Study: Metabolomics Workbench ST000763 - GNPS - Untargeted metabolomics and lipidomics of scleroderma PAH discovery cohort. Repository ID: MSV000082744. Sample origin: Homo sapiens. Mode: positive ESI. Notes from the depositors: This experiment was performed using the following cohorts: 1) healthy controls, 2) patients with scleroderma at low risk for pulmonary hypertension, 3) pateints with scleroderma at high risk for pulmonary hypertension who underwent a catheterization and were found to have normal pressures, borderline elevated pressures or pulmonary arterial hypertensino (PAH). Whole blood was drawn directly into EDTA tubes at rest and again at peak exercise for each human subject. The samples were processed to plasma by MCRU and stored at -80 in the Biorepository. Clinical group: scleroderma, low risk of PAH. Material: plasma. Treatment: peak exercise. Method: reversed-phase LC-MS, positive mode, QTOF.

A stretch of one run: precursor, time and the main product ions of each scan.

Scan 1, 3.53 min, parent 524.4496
dominant (33-100%)	480.4057 / 184.0732 / 471.4201
intermediate (8-33%)	100.1124 / 104.1056 / 506.3647 / 451.2316 / 443.3660
minor (0-8%)	506.4274 / 134.0748 / 116.1034

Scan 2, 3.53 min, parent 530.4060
dominant (33-100%)	530.4046 / 369.2670 / 341.2347 / 355.2850
intermediate (8-33%)	327.2564 / 470.3068 / 100.1130 / 513.3752
minor (0-8%)	327.2724 / 95.0879 / 327.2414

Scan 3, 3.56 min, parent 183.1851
dominant (33-100%)	183.1841
intermediate (8-33%)	141.1035
minor (0-8%)	99.0584 / 141.0689 / 99.0513 / 99.0942 / 59.0634

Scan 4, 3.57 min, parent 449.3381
dominant (33-100%)	449.3357 / 59.0621
intermediate (8-33%)	366.2123
minor (0-8%)	100.1112

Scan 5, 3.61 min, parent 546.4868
dominant (33-100%)	385.2599 / 100.1129 / 327.2517
intermediate (8-33%)	546.4915
minor (0-8%)	512.3438 / 429.3608 / 413.2804 / 127.1114 / 83.0869 / 529.3658 / 487.2645 / 418.1570 / 544.6664 / 497.3633 / 185.1201

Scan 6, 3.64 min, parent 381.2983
dominant (33-100%)	381.2946
intermediate (8-33%)	260.9478 / 172.9473 / 172.9353
minor (0-8%)	215.0219 / 154.9280 / 59.0632 / 127.0860 / 260.9622 / 215.0364

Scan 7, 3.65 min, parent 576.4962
dominant (33-100%)	576.4945 / 559.4685 / 279.2314
intermediate (8-33%)	541.4708
minor (0-8%)	174.1449 / 447.2602 / 417.3811 / 100.1133 / 263.1212 / 95.0892 / 375.3271 / 119.0895 / 261.2164 / 531.2853 / 131.0878 / 88.1160 / 102.1278 / 57.0720

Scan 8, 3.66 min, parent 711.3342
dominant (33-100%)	711.3337
intermediate (8-33%)	59.0620
minor (0-8%)	651.1578 / 651.1283 / 219.1770 / 100.1096 / 626.1553 / 605.2550

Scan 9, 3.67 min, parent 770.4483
dominant (33-100%)	770.4440
minor (0-8%)	671.3401 / 100.1099 / 671.3642 / 639.3571 / 710.1807 / 708.3427 / 671.2983 / 671.3218 / 488.0839 / 184.0672 / 710.3068 / 549.2676

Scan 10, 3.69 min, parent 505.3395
dominant (33-100%)	59.0623 / 447.3857
intermediate (8-33%)	423.3410 / 423.3143

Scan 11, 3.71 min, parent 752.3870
dominant (33-100%)	752.3971
minor (0-8%)	184.0678 / 100.1116 / 653.3550 / 88.1139

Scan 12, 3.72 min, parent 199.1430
dominant (33-100%)	199.1411 / 157.9745 / 98.9736
intermediate (8-33%)	157.0990 / 158.0081 / 57.9419 / 138.9685
minor (0-8%)	74.0968 / 180.9813 / 97.9958 / 55.0553

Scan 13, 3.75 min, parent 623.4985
dominant (33-100%)	184.0728 / 100.1120 / 400.3293
intermediate (8-33%)	563.2003 / 185.0717 / 563.3376 / 545.2901 / 399.3145 / 233.1863
minor (0-8%)	185.0660 / 563.3109 / 245.1855 / 481.3166 / 185.0826 / 400.3460

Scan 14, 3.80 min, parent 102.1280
dominant (33-100%)	102.1294 / 60.0472
intermediate (8-33%)	60.0844
minor (0-8%)	58.0669 / 74.0974 / 72.0839

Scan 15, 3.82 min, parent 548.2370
dominant (33-100%)	217.1254 / 548.2394 / 531.2128
intermediate (8-33%)	291.1443 / 355.0656 / 175.0602 / 159.0836 / 117.0338
minor (0-8%)	175.0778 / 267.0021 / 133.0136 / 465.2337

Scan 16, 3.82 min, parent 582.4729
dominant (33-100%)	582.4757
intermediate (8-33%)	403.2985 / 537.3900 / 385.2846 / 565.3129 / 565.3343
minor (0-8%)	522.3882 / 88.1103 / 302.2177 / 537.3704 / 100.1100 / 88.0774 / 59.0682 / 565.2933 / 431.2154 / 88.1159 / 385.3064 / 159.0734

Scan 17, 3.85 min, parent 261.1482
dominant (33-100%)	98.9765 / 160.0341 / 99.9794 / 160.0024 / 159.0000
intermediate (8-33%)	220.0568 / 201.0306 / 139.9970 / 201.0629 / 139.0043 / 219.0864
minor (0-8%)	159.0282 / 141.0058 / 54.9884 / 100.1092

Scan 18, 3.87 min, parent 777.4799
dominant (33-100%)	777.4810 / 219.1728 / 648.3309 / 704.3796
intermediate (8-33%)	524.2725 / 179.1067 / 346.1743 / 163.1121 / 468.2109 / 686.3701 / 618.1659
minor (0-8%)	717.2954 / 759.5538 / 717.3663 / 217.1621 / 715.4039 / 592.2714 / 742.4388 / 306.1057 / 733.3293 / 717.4664 / 648.2900

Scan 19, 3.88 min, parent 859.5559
dominant (33-100%)	859.5640
minor (0-8%)	100.1110 / 841.5360 / 815.3344 / 184.0748 / 827.8818 / 737.4354 / 100.1156 / 760.4449 / 101.1087 / 799.3633 / 185.0781 / 429.1633 / 83.0858

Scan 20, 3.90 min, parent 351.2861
dominant (33-100%)	309.1605 / 143.1563 / 197.1168 / 252.1326 / 268.1952 / 127.0884 / 250.1218 / 268.1431
intermediate (8-33%)	155.0838 / 309.1841 / 167.1184 / 291.1808 / 126.1001 / 167.0810 / 180.0692 / 268.1223 / 264.1183 / 263.0528 / 252.1796 / 225.0956 / 89.1152 / 84.0839 / 83.0851 / 57.0749 / 101.1186 / 88.1154 / 100.1194 / 250.1564
minor (0-8%)	207.1259 / 181.0630 / 119.0896

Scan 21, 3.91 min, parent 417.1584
dominant (33-100%)	417.1573
intermediate (8-33%)	310.9735 / 331.8899 / 147.0217
minor (0-8%)	373.0163 / 147.1150 / 117.0132 / 252.9512 / 148.9017 / 372.8732 / 128.9568 / 83.0511

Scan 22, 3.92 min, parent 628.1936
dominant (33-100%)	355.0684 / 371.1006 / 628.1929
intermediate (8-33%)	445.1204 / 223.0642 / 267.0002 / 281.0510 / 341.0164 / 429.0870 / 593.1574 / 207.0314
minor (0-8%)	297.0773 / 611.1636 / 241.0709 / 73.0490

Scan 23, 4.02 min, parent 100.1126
dominant (33-100%)	55.0578 / 83.0879 / 100.1145
minor (0-8%)	53.0415

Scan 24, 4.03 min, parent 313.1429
dominant (33-100%)	91.0564 / 149.0232 / 205.0898 / 313.1425

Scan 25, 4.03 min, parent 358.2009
dominant (33-100%)	341.0918
intermediate (8-33%)	256.9656 / 358.2035
minor (0-8%)	153.0693 / 166.0843 / 88.1134

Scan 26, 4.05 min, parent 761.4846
dominant (33-100%)	761.4835 / 219.1741
intermediate (8-33%)	744.4573
minor (0-8%)	179.1053 / 688.3934

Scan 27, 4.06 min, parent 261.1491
dominant (33-100%)	98.9746 / 141.0031 / 160.0363 / 159.9988
intermediate (8-33%)	158.9956 / 140.0024 / 99.9782 / 220.0941 / 160.0690 / 201.0666 / 159.0309 / 88.0758 / 177.0766

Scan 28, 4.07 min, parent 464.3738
dominant (33-100%)	464.3781 / 74.0977
intermediate (8-33%)	281.0574 / 343.0210 / 423.3128 / 267.0091
minor (0-8%)	207.0342

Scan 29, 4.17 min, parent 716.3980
dominant (33-100%)	699.3680 / 617.1768 / 565.3046
intermediate (8-33%)	451.1633 / 119.0870 / 563.2939 / 699.4020 / 431.2263 / 617.1544 / 285.1665 / 672.2684 / 617.3313 / 616.1781 / 539.2800 / 539.2634
minor (0-8%)	661.3256 / 654.2812 / 653.2707 / 552.2129 / 184.0795 / 233.1081 / 507.2240

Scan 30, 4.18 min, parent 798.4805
dominant (33-100%)	798.4780
intermediate (8-33%)	391.2823
minor (0-8%)	780.5447 / 699.3802 / 184.0756 / 563.2852 / 279.1577 / 149.0207 / 100.1125 / 167.0319 / 119.0849 / 261.1478 / 780.5721 / 781.5663 / 738.4045 / 736.3732 / 285.1697 / 497.1940 / 711.3591 / 381.1795

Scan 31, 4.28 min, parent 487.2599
dominant (33-100%)	487.2592 / 353.1870
minor (0-8%)	339.0335 / 83.0499 / 171.1206 / 133.0604 / 159.0162 / 323.1875 / 267.1076 / 211.0461 / 119.0847 / 211.0628

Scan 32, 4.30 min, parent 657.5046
dominant (33-100%)	657.5031
intermediate (8-33%)	597.4094
minor (0-8%)	597.4351 / 59.0634 / 640.4186 / 100.1135 / 597.3150 / 592.3712 / 464.4411 / 640.2787 / 599.4550

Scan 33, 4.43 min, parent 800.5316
dominant (33-100%)	782.5658
intermediate (8-33%)	184.0744
minor (0-8%)	720.5276 / 695.5054 / 391.2855

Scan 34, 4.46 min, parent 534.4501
dominant (33-100%)	534.4462 / 435.3526 / 427.0872 / 397.0351 / 439.1166 / 100.1115
intermediate (8-33%)	323.2178 / 433.1527 / 517.2343 / 397.0521 / 418.1630 / 411.1131 / 411.0882 / 474.2589 / 309.2224 / 499.2366 / 360.3182 / 436.3034 / 221.1594
minor (0-8%)	281.1697 / 83.0840 / 88.1220 / 153.0507 / 143.1528 / 133.0913 / 361.3284 / 196.9187 / 181.0791 / 115.0891 / 451.2255

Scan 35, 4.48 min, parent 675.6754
dominant (33-100%)	338.3419 / 184.0728 / 675.6784
intermediate (8-33%)	185.0762 / 321.3156
minor (0-8%)	186.0772 / 303.3043

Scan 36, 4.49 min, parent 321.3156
dominant (33-100%)	321.3190
intermediate (8-33%)	238.1569 / 279.2212 / 303.2990 / 196.1418
minor (0-8%)	163.1453 / 84.0877 / 135.1153 / 69.0704 / 95.0829 / 279.1330 / 279.1495 / 109.1042 / 199.0603

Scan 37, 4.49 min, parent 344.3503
dominant (33-100%)	327.0784 / 344.3515
intermediate (8-33%)	327.0081 / 98.9857 / 250.9974 / 174.9900
minor (0-8%)	215.0284 / 152.0628 / 327.1969 / 251.0488 / 327.2122 / 326.0417

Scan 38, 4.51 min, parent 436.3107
dominant (33-100%)	419.1632
intermediate (8-33%)	149.0226 / 391.2794 / 376.2868 / 436.3159
minor (0-8%)	419.3192 / 391.3023 / 279.1578 / 167.0327

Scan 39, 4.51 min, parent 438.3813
dominant (33-100%)	100.1129 / 421.1691 / 101.1135
intermediate (8-33%)	239.1577 / 393.3004 / 239.1432 / 227.2082 / 421.3115
minor (0-8%)	88.1106 / 84.0838 / 294.1817

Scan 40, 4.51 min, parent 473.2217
dominant (33-100%)	417.1580 / 473.2202
intermediate (8-33%)	361.0963 / 147.0203
minor (0-8%)	305.0323 / 229.0021 / 165.0311 / 147.1166 / 210.9919
